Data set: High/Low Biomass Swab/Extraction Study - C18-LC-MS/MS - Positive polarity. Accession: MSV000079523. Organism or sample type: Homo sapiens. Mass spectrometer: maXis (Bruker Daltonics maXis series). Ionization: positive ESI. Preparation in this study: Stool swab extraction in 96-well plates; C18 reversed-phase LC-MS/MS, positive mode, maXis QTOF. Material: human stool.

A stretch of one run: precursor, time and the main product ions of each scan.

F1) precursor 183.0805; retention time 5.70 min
Very strong [above 70% of base peak] at m/z 160.996, 159.969, 142.964, 139.033, 137.099, 124.045, 113.061.
Strong [30-70%] at m/z 178.998, 176.042, 171.060, 162.001, 141.960, 140.147, 140.081, 129.953, 125.983, 113.966, 105.035, 97.972.
Medium [10-30%] at m/z 165.091, 143.995.

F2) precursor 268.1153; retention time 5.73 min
Very strong [above 70% of base peak] at m/z 268.119.
Strong [30-70%] at m/z 266.116, 244.909, 212.144, 208.086, 201.120, 195.130, 186.109, 172.099, 163.114, 155.055.
Medium [10-30%] at m/z 263.179, 257.141, 233.135, 211.062, 196.089, 191.061, 187.113, 141.092, 83.088.
Weak [below 10%] at m/z 248.188, 229.215, 186.195.

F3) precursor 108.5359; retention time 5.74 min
Very strong [above 70% of base peak] at m/z 97.990, 87.007.
Strong [30-70%] at m/z 82.011.

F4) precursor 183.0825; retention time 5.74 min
Very strong [above 70% of base peak] at m/z 183.083, 159.969, 143.998, 142.974, 141.960.
Strong [30-70%] at m/z 165.083, 161.061, 160.071, 155.070, 143.964, 131.978, 128.971, 126.989, 125.016, 123.055, 119.958, 113.966, 106.039, 105.033, 97.972, 85.102, 84.956.
Medium [10-30%] at m/z 177.957.

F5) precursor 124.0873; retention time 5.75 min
Very strong [above 70% of base peak] at m/z 124.087.
Medium [10-30%] at m/z 106.066, 100.029.
Weak [below 10%] at m/z 113.964, 111.994, 107.047, 83.057.

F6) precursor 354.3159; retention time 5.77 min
Very strong [above 70% of base peak] at m/z 331.183.
Strong [30-70%] at m/z 352.206, 352.173, 349.313, 332.345, 331.307, 321.115, 320.296, 313.293, 313.209, 313.061, 311.147, 310.155, 309.183, 303.937, 298.121, 295.268, 283.272, 283.098, 279.104, 256.991, 249.044, 248.006, 244.926, 240.093, 236.921, 218.903, 216.056, 198.049, 194.079, 160.134, 157.102, 147.085, 136.918, 121.102, 97.048.

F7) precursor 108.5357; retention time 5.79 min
Very strong [above 70% of base peak] at m/z 98.016, 97.028, 87.004.
Medium [10-30%] at m/z 97.925.

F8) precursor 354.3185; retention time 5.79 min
Very strong [above 70% of base peak] at m/z 331.302.
Strong [30-70%] at m/z 300.943, 256.156, 255.908, 211.068, 196.856.
Medium [10-30%] at m/z 354.321, 338.082, 337.187, 336.253, 332.306, 320.015, 313.206, 308.142, 296.198, 295.291, 295.108, 295.046, 292.137, 287.035, 285.172, 279.144, 277.108, 254.099, 240.077, 233.047, 215.020, 199.139, 194.107, 192.884, 190.915, 181.087, 179.086, 109.111, 99.046.
Weak [below 10%] at m/z 282.907.

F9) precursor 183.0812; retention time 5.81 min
Very strong [above 70% of base peak] at m/z 183.078, 159.966.
Strong [30-70%] at m/z 178.942, 143.989, 142.976, 141.003, 124.071, 124.039, 123.081, 113.964, 101.952, 98.969, 95.019, 84.961.
Medium [10-30%] at m/z 180.002, 177.951, 167.002, 162.009, 161.920, 141.955, 141.923, 137.134, 125.094, 115.978, 105.028, 100.119, 97.968.
Weak [below 10%] at m/z 87.024.

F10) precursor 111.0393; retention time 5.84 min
Very strong [above 70% of base peak] at m/z 97.028, 88.022.
Strong [30-70%] at m/z 105.003, 102.990, 100.024, 99.013, 98.012, 97.990, 96.006, 87.956.
Medium [10-30%] at m/z 87.006.

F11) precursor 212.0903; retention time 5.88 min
Very strong [above 70% of base peak] at m/z 212.092.
Strong [30-70%] at m/z 205.085, 197.213, 184.079, 169.990, 165.167, 150.073, 149.057, 130.084, 97.102, 83.022.
Medium [10-30%] at m/z 180.801, 142.955, 138.025, 129.930, 125.983, 114.089.
Weak [below 10%] at m/z 142.983.

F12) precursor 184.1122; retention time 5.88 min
Very strong [above 70% of base peak] at m/z 184.113.
Strong [30-70%] at m/z 160.985, 143.998, 141.955, 127.148, 105.032.
Medium [10-30%] at m/z 181.041, 180.015, 162.001, 161.969, 143.076, 142.964, 140.013, 125.986, 113.057, 101.978, 97.965, 84.960, 83.084.
Weak [below 10%] at m/z 146.998.

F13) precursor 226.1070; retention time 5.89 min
Very strong [above 70% of base peak] at m/z 202.011.
Strong [30-70%] at m/z 212.147, 211.100, 205.171, 204.150, 159.077, 151.110, 114.091, 113.962, 97.990, 84.961.
Medium [10-30%] at m/z 186.010.
Weak [below 10%] at m/z 185.783, 160.169.

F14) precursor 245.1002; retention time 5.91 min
Very strong [above 70% of base peak] at m/z 172.098.
Strong [30-70%] at m/z 227.130, 221.158, 215.122, 204.016, 203.140, 200.995, 198.962, 194.133, 191.149, 186.016, 180.167, 180.093, 174.008, 162.009, 144.000, 140.013, 124.100, 109.099, 86.070.
Medium [10-30%] at m/z 222.946, 221.047, 215.143, 192.208, 149.083, 142.060.

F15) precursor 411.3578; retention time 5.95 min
Very strong [above 70% of base peak] at m/z 411.358.
Strong [30-70%] at m/z 393.340, 376.322, 268.023.
Medium [10-30%] at m/z 409.214, 391.367, 371.197, 371.105, 370.198, 368.368, 366.413, 359.233, 358.036, 354.276, 353.820, 348.328, 345.817, 331.230, 330.044, 329.160, 329.120, 319.148, 316.267, 301.129, 298.097, 292.266, 265.043, 211.999, 206.992, 187.132, 172.094, 169.014, 161.137, 137.136, 121.104, 111.121.

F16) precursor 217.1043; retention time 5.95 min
Very strong [above 70% of base peak] at m/z 217.106.
Strong [30-70%] at m/z 215.014, 195.047, 186.116, 174.956, 172.099, 158.080, 105.036.
Medium [10-30%] at m/z 176.985, 173.097, 172.958, 157.082, 154.971, 151.974, 133.963, 133.924, 103.057, 97.988.

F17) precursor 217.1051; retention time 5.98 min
Very strong [above 70% of base peak] at m/z 217.104.
Strong [30-70%] at m/z 207.055, 197.009, 195.055, 174.988, 173.110, 170.102, 158.083, 125.984, 105.035.
Medium [10-30%] at m/z 188.926, 174.103, 153.002, 108.053, 97.990, 80.949.
Weak [below 10%] at m/z 174.147, 141.854.

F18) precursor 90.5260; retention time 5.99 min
Very strong [above 70% of base peak] at m/z 88.024.
Strong [30-70%] at m/z 79.018.
Medium [10-30%] at m/z 87.002.

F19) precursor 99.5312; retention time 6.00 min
Very strong [above 70% of base peak] at m/z 88.025.
Strong [30-70%] at m/z 97.993, 97.028.

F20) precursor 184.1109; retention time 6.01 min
Very strong [above 70% of base peak] at m/z 182.113, 169.087, 162.011, 157.998, 143.998, 142.976, 125.034, 124.979, 105.034, 102.972.
Strong [30-70%] at m/z 180.023, 175.062, 163.002, 160.970, 143.967, 143.078, 139.989, 127.038, 115.997, 84.959.
Medium [10-30%] at m/z 162.947, 161.051.

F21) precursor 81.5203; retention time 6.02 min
Very strong [above 70% of base peak] at m/z 79.018.
Strong [30-70%] at m/z 79.524.

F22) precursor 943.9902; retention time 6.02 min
Very strong [above 70% of base peak] at m/z 943.989.
Strong [30-70%] at m/z 852.847, 850.509, 757.792, 742.648, 735.389, 704.936, 693.805, 608.355, 515.852, 502.942, 496.941, 456.042, 451.887, 418.245, 409.927, 409.351, 384.776, 317.201, 306.364, 304.741, 241.141, 225.073, 215.180, 183.115.
Medium [10-30%] at m/z 829.558, 811.861, 790.969, 789.879, 764.357, 746.168, 605.240, 588.194, 486.778, 268.896, 233.081.

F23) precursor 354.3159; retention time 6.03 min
Very strong [above 70% of base peak] at m/z 331.223, 311.094, 299.159, 228.905, 197.154, 129.072, 77.005.
Strong [30-70%] at m/z 352.319, 350.183, 349.305, 333.100, 332.300, 331.297, 314.216, 314.181, 313.288, 313.216, 313.181, 311.217, 311.133, 310.082, 308.048, 307.169, 303.240, 295.193, 289.144, 261.135, 251.128, 197.059, 197.006, 186.923, 185.141, 141.083, 135.079, 99.064, 95.015.

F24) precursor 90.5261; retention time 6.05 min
Very strong [above 70% of base peak] at m/z 79.018.
Strong [30-70%] at m/z 88.022, 87.006.

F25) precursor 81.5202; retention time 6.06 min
Very strong [above 70% of base peak] at m/z 79.017.
Medium [10-30%] at m/z 79.872.

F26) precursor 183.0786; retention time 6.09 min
Very strong [above 70% of base peak] at m/z 183.082, 141.958.
Strong [30-70%] at m/z 169.092, 159.067, 158.058, 144.001, 142.964, 101.951, 85.064, 84.961.
Medium [10-30%] at m/z 162.008, 159.968, 159.009, 150.058, 142.993, 125.983, 125.139, 124.036, 113.962, 106.066, 106.033, 105.030, 97.970.
Weak [below 10%] at m/z 134.041, 98.132, 97.890.

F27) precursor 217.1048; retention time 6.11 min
Very strong [above 70% of base peak] at m/z 217.106.
Strong [30-70%] at m/z 195.048, 163.003.
Medium [10-30%] at m/z 213.089, 209.143, 206.058, 200.111, 198.015, 177.011, 176.094, 175.986, 175.112, 160.985, 158.079, 155.997, 153.980, 144.000, 136.079, 135.979, 133.970.
Weak [below 10%] at m/z 194.137, 176.028, 174.991, 123.037, 94.064.

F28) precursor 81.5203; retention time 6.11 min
Very strong [above 70% of base peak] at m/z 79.017.

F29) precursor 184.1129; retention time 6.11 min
Very strong [above 70% of base peak] at m/z 184.110.
Strong [30-70%] at m/z 182.118, 169.084, 167.069, 159.968, 143.999, 142.959, 138.095, 131.978, 122.907, 105.038, 101.948, 96.045.
Medium [10-30%] at m/z 177.978, 131.086, 107.073, 97.986.

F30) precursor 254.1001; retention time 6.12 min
Very strong [above 70% of base peak] at m/z 254.099.
Strong [30-70%] at m/z 172.098.
Medium [10-30%] at m/z 247.962, 242.164, 239.146, 218.030, 207.209, 195.177, 194.936, 186.113, 173.112, 135.081, 133.083, 123.114, 113.129, 87.043.
Weak [below 10%] at m/z 232.920, 214.915, 194.082, 187.116, 180.074, 168.147, 133.967, 120.136.

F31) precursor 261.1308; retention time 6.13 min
Very strong [above 70% of base peak] at m/z 261.132.
Medium [10-30%] at m/z 239.043, 233.901, 232.938, 232.116, 221.082, 207.109, 183.101, 154.986, 141.085, 93.072.
Weak [below 10%] at m/z 217.104, 217.080, 171.031.

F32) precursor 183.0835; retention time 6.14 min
Very strong [above 70% of base peak] at m/z 178.998, 97.969.
Strong [30-70%] at m/z 183.082, 169.087, 160.991, 160.973, 159.971, 159.079, 155.970, 152.050, 147.065, 143.996, 141.957, 140.095, 123.969, 105.038, 97.065, 85.038.
Medium [10-30%] at m/z 162.853, 157.020, 142.976, 115.978, 107.012.

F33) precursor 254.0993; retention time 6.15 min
Very strong [above 70% of base peak] at m/z 172.096.
Strong [30-70%] at m/z 254.097.
Medium [10-30%] at m/z 239.152, 237.227, 235.021, 230.019, 202.107, 195.981, 195.083, 194.997, 194.079, 170.091, 166.173, 153.123, 149.129, 147.106, 145.001, 97.992, 89.058.
Weak [below 10%] at m/z 232.926, 232.007, 214.018, 196.114, 190.951, 173.102, 172.055, 152.084, 106.084.

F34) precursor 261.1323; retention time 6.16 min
Very strong [above 70% of base peak] at m/z 261.131.
Strong [30-70%] at m/z 205.009.
Medium [10-30%] at m/z 244.210, 238.070, 238.045, 234.126, 233.041, 222.875, 221.115, 219.742, 217.171, 214.193, 203.092, 197.015, 196.789, 191.055, 186.108, 184.096, 183.092, 182.795, 177.056, 141.045.
Weak [below 10%] at m/z 188.213, 187.110, 128.847, 124.016.

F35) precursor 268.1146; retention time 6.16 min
Very strong [above 70% of base peak] at m/z 268.111, 251.238.
Strong [30-70%] at m/z 266.262, 249.144, 245.109, 244.173, 235.119, 234.098, 224.180, 219.999, 213.150, 212.144, 194.986, 194.007, 186.113, 185.027, 175.088, 172.099, 155.137, 154.059, 105.959, 95.086, 87.041.
Weak [below 10%] at m/z 204.170.

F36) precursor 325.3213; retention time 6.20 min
Very strong [above 70% of base peak] at m/z 325.319.
Medium [10-30%] at m/z 323.303, 309.239, 307.206, 304.124, 303.047, 299.073, 289.063, 286.278, 285.272, 283.318, 283.091, 279.114, 275.152, 272.839, 271.108, 268.117, 267.994, 265.121, 260.056, 241.107, 233.144, 231.898, 220.028, 205.165, 202.941, 167.141, 89.061.
Weak [below 10%] at m/z 282.947, 237.037, 214.825, 212.813, 147.089, 143.078, 110.111.

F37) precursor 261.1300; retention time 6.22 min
Very strong [above 70% of base peak] at m/z 261.131.
Medium [10-30%] at m/z 245.723, 243.198, 239.028, 231.950, 230.055, 223.035, 219.006, 217.101, 217.074, 186.112, 184.098, 179.000, 162.006, 143.998, 109.028, 101.058.
Weak [below 10%] at m/z 245.075, 230.025, 220.944, 168.095, 156.097, 114.895.

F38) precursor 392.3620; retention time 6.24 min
Very strong [above 70% of base peak] at m/z 392.365.
Medium [10-30%] at m/z 377.321, 376.356, 375.345, 367.678, 358.115, 352.971, 352.288, 350.354, 349.356, 346.961, 337.980, 327.683, 313.199, 309.200, 305.158, 272.130, 265.260, 250.905, 249.914, 242.985, 220.200, 174.035, 172.089, 159.017, 150.131, 111.123, 97.100, 95.085.
Weak [below 10%] at m/z 390.263, 348.321, 309.102, 306.177, 262.119, 167.030, 137.132.

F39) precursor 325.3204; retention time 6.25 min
Very strong [above 70% of base peak] at m/z 325.321.
Strong [30-70%] at m/z 285.281, 242.910, 125.063, 107.968.
Medium [10-30%] at m/z 323.160, 316.154, 313.209, 309.284, 296.161, 286.278, 285.179, 282.135, 278.221, 269.222, 268.104, 265.251, 265.034, 247.087, 241.123, 239.092, 234.026, 221.035, 212.094, 197.015, 156.174, 155.073, 125.134.
Weak [below 10%] at m/z 318.126, 316.045, 278.155, 226.035.

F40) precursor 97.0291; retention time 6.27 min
Very strong [above 70% of base peak] at m/z 97.077.
Medium [10-30%] at m/z 97.052.
